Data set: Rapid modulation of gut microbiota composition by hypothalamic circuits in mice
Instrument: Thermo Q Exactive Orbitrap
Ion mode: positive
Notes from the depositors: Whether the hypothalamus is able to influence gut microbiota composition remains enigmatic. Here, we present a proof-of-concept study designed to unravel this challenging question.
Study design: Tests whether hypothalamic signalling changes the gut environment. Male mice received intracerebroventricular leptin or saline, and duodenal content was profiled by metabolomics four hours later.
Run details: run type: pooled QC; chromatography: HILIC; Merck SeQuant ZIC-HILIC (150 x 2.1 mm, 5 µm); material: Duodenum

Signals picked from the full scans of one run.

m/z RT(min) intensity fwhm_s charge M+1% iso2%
95.060 0.38 6.3e6 16 - - -
83.060 0.43 5.3e7 26 - - -
81.045 0.59 1.5e7 39 1 5 -
95.060 0.70 7.3e6 20 1 0 -
680.480 0.87 4.3e6 20 - - -
228.196 0.92 3.5e6 10 1 13 -
244.191 0.92 3.0e6 13 - - -
226.180 0.92 2.6e6 13 - - -
404.207 0.98 7.6e6 10 1 23 4
275.142 0.98 2.8e6 10 - - -
180.138 0.98 2.5e6 17 - - -
84.064 1.04 5.8e6 14 1 1 -
515.315 1.04 2.4e6 10 - - -
152.107 1.15 4.0e6 13 - - -
215.139 1.15 1.8e6 10 - - -
130.086 1.20 2.3e6 26 1 6 -
595.349 1.26 1.4e7 10 1 36 20
593.333 1.26 3.3e6 13 1 36 -
275.142 1.32 2.1e7 10 - - -
261.126 1.32 9.4e6 10 1 11 -
374.210 1.32 2.4e6 10 - - -
81.045 1.42 1.4e7 53 - - -
95.060 1.42 6.5e6 33 - - -
216.123 1.42 5.4e6 16 - - -
195.123 1.42 3.9e6 16 - - -
140.107 1.42 2.4e6 16 - - -
130.159 1.42 1.9e6 92 - - -
83.060 1.48 6.1e7 33 1 4 -
233.095 1.48 1.2e7 13 - - -
259.111 1.48 1.1e7 10 - - -
226.144 1.48 7.4e6 13 - - -
282.118 1.48 4.8e6 13 - - -
279.137 1.48 3.7e6 13 - - -
342.238 1.48 3.4e6 16 1 18 -
149.074 1.48 2.9e6 13 - - -
332.163 1.48 2.4e6 13 - - -
256.175 1.48 2.0e6 13 - - -
123.055 1.53 8.1e8 13 1 7 -
219.080 1.53 1.1e8 13 - - -
531.342 1.53 1.3e7 19 - - -
124.052 1.53 6.5e6 13 - - -
426.321 1.53 5.2e6 13 1 24 -
205.064 1.58 5.1e6 13 1 6 4
314.207 1.58 1.8e6 13 - - -
263.106 1.64 3.1e6 13 - - -
220.118 1.69 2.3e7 10 - - -
340.084 1.69 1.8e6 13 1 15 -
83.060 1.75 6.7e7 26 - - -
716.566 1.75 2.4e6 13 - - -
153.066 1.81 2.4e7 17 1 8 -
486.238 1.81 3.9e6 13 1 20 -
177.066 1.81 2.9e6 13 1 9 -
203.103 1.91 1.1e7 10 1 14 -
113.034 1.91 5.0e6 10 1 5 -
330.202 1.91 3.8e6 13 1 15 -
373.208 1.91 2.6e6 10 1 19 -
300.191 1.97 2.8e6 13 1 17 -
314.207 1.97 2.1e6 13 1 14 -
83.060 2.02 5.7e7 13 1 0 -
183.076 2.02 4.0e6 13 1 8 -
429.270 2.02 3.7e6 13 1 19 -
95.060 2.08 6.5e6 33 - - -
249.090 2.08 2.2e6 13 - - -
81.045 2.13 1.3e7 13 - - -
534.259 2.13 3.8e6 13 1 24 -
144.982 2.13 2.0e6 17 - - -
444.245 2.13 1.9e6 10 1 21 -
474.238 2.19 3.2e6 10 1 19 -
274.139 2.19 1.9e6 13 1 11 -
734.577 2.24 1.7e6 13 1 43 11
456.281 2.30 3.0e6 17 1 22 -
231.134 2.35 4.5e6 13 1 11 -
413.275 2.35 1.9e6 13 1 20 -
83.060 2.41 6.5e7 30 - - -
86.060 2.41 3.0e6 13 1 4 -
345.177 2.52 1.3e7 13 1 14 2
362.203 2.52 2.9e6 13 1 13 -
403.218 2.63 2.5e6 13 1 16 -
224.083 2.63 2.3e6 13 1 13 32
170.081 2.63 2.0e6 16 1 8 -
144.982 2.68 2.6e6 68 - - -
515.315 2.74 6.5e6 16 1 28 2
150.058 2.74 6.3e6 13 1 6 4
483.342 2.74 4.9e6 13 1 28 5
466.316 2.74 2.7e6 13 1 29 4
498.288 2.74 2.1e6 20 1 28 2
95.060 2.79 6.5e6 65 - - -
81.045 2.85 1.5e7 29 - - -
217.118 2.85 5.0e6 13 1 10 -
162.053 2.85 1.8e6 13 - - -
162.058 2.90 2.4e8 13 1 7 4
83.060 2.90 7.7e7 29 1 0 -
330.202 2.90 2.2e6 13 - - -
145.032 2.90 1.8e6 13 1 7 -
500.248 2.96 2.6e6 13 1 28 -
156.077 3.01 7.7e6 13 1 5 -
326.378 3.01 4.7e6 19 1 23 -
83.060 3.06 8.1e7 13 1 0 -
360.362 3.06 2.0e6 13 - - -
304.300 3.12 4.5e8 13 1 23 2
332.331 3.12 1.3e8 10 1 25 3
91.053 3.12 7.5e6 9 1 1 -
83.060 3.17 8.7e7 9 - - -
276.268 3.17 1.8e6 13 - - -
304.314 3.17 1.8e6 9 - - -
531.309 3.22 1.3e7 22 1 26 3
61.040 3.28 3.3e8 13 1 0 -
102.066 3.28 2.7e7 16 1 4 -
61.040 3.33 3.7e8 13 1 0 -
81.045 3.33 1.3e7 16 - - -
284.331 3.33 7.6e6 13 1 17 -
238.099 3.33 5.7e6 13 1 12 29
62.043 3.33 5.1e6 13 - - -
162.058 3.38 9.0e6 13 - - -
325.227 3.49 6.0e6 13 1 22 2
342.336 3.49 3.6e6 17 1 23 -
242.284 3.49 3.2e6 13 1 14 -
423.198 3.49 2.6e6 13 1 18 6
139.050 3.49 2.5e6 13 - - -
366.336 3.49 2.0e6 13 1 24 -
83.060 3.55 6.0e7 13 1 5 -
228.268 3.55 1.9e6 20 1 15 -
214.253 3.60 7.0e6 13 1 14 -
258.279 3.60 3.8e6 13 1 16 -
144.982 3.66 3.4e6 43 1 5 42
148.043 3.71 1.5e7 20 1 5 4
230.248 3.71 6.7e6 13 1 14 -
133.061 3.71 2.7e6 13 1 5 -
414.373 3.71 1.9e6 13 1 29 -
130.159 3.82 6.0e6 16 1 8 -
430.404 3.82 2.7e6 13 1 28 -
83.060 3.93 6.4e7 26 - - -
517.331 3.93 1.7e7 39 1 29 3
81.045 3.93 1.4e7 39 - - -
95.060 3.93 6.6e6 49 - - -
500.304 3.93 5.9e6 52 1 28 3
238.099 3.93 2.6e6 13 1 14 31
175.126 3.93 2.3e6 13 - - -
190.159 4.09 3.7e6 13 - - -
178.134 4.26 2.2e6 13 - - -
531.310 4.31 1.3e7 20 1 30 3
268.104 4.36 1.0e7 16 1 10 1
137.046 4.53 5.2e8 13 1 5 1
83.060 4.53 7.0e7 16 1 6 -
273.084 4.53 3.7e7 16 1 10 1
81.045 4.58 1.3e7 19 1 5 -
138.043 4.58 7.7e6 16 1 5 1
137.042 4.58 3.5e6 13 - - -
137.051 4.58 3.3e6 16 - - -
95.060 4.63 7.1e6 32 - - -
81.045 4.69 1.5e7 55 1 5 -
148.043 4.69 7.1e6 16 - - -
130.159 4.69 1.9e6 23 - - -
130.086 4.69 1.7e6 49 - - -
136.062 4.74 7.6e6 20 1 5 -
189.087 4.85 9.5e6 16 1 8 1
130.050 4.85 2.1e6 16 1 6 -
130.159 4.85 1.7e6 23 1 10 -
226.144 4.91 6.6e6 16 1 13 -
144.982 4.91 3.4e6 33 - - -
180.102 4.91 2.2e6 13 1 11 -
377.145 5.01 7.8e6 16 1 18 3
448.342 5.07 1.8e7 13 1 29 -
454.389 5.07 1.5e7 13 1 30 -
95.060 5.07 6.8e6 36 - - -
456.405 5.07 3.1e6 13 1 29 -
83.060 5.12 8.1e7 16 - - -
426.357 5.12 5.5e7 13 1 27 -
428.373 5.12 3.3e7 13 1 28 4
153.041 5.12 2.5e7 13 1 5 -
452.373 5.12 6.8e6 13 1 29 -
194.067 5.12 3.8e6 16 1 8 -
424.342 5.18 6.5e7 13 1 28 -
414.357 5.18 2.1e6 13 1 30 -
400.342 5.23 9.8e7 13 1 25 3
398.326 5.23 1.9e7 13 1 24 -
422.326 5.23 6.5e6 13 1 28 -
370.295 5.29 2.1e7 13 1 23 -
382.295 5.29 1.5e7 13 1 23 -
396.311 5.29 1.1e7 10 1 24 -
386.326 5.29 4.7e6 13 1 24 -
394.295 5.29 4.2e6 13 1 22 -
372.311 5.34 2.7e7 10 1 23 3
368.279 5.34 1.4e7 13 1 23 -
344.279 5.40 1.5e7 13 1 20 -
342.264 5.40 4.9e6 13 1 20 -
144.982 5.50 2.8e6 45 - - -
182.154 5.56 6.9e6 13 1 12 -
316.248 5.56 4.7e6 13 1 18 -
314.232 5.56 3.4e6 13 1 16 -
83.060 5.61 7.4e7 13 1 5 -
146.117 5.61 5.8e7 13 1 7 -
150.091 5.61 3.9e6 13 1 10 -
95.060 5.67 6.5e6 62 - - -
83.060 5.88 7.4e7 23 - - -
533.325 5.88 2.7e7 39 1 30 4
516.299 5.88 4.1e6 36 1 28 4
113.107 5.88 2.5e6 13 - - -
88.112 5.99 4.5e7 13 1 5 -
514.283 6.04 5.2e6 13 1 26 -
